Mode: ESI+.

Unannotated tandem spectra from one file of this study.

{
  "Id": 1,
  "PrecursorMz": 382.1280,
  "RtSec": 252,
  "mz": [382.1284],
  "intensity": [999]
}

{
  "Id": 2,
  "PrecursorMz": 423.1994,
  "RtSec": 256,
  "mz": [422.1957,423.1994],
  "intensity": [999,260]
}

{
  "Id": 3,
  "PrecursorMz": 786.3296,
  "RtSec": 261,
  "mz": [786.3301],
  "intensity": [999]
}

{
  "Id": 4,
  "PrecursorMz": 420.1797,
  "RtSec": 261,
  "mz": [420.1793],
  "intensity": [999]
}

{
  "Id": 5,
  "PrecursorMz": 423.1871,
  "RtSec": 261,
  "mz": [82.9101,278.8904,303.9293,321.0940,322.0990,323.1032,324.1110,367.1668,393.3485,423.1904],
  "intensity": [9,10,10,20,55,87,49,16,9,999]
}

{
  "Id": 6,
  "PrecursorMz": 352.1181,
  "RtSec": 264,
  "mz": [352.1179],
  "intensity": [999]
}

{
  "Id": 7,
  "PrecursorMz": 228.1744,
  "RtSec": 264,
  "mz": [228.1743],
  "intensity": [999]
}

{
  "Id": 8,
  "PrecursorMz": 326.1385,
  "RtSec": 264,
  "mz": [326.1383],
  "intensity": [999]
}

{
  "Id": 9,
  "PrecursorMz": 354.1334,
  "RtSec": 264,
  "mz": [354.1332],
  "intensity": [999]
}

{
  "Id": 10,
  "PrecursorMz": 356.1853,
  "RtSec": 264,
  "mz": [356.1851],
  "intensity": [999]
}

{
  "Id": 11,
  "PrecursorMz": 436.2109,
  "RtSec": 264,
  "mz": [436.2108],
  "intensity": [999]
}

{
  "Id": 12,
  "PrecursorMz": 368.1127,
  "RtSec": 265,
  "mz": [368.1125],
  "intensity": [999]
}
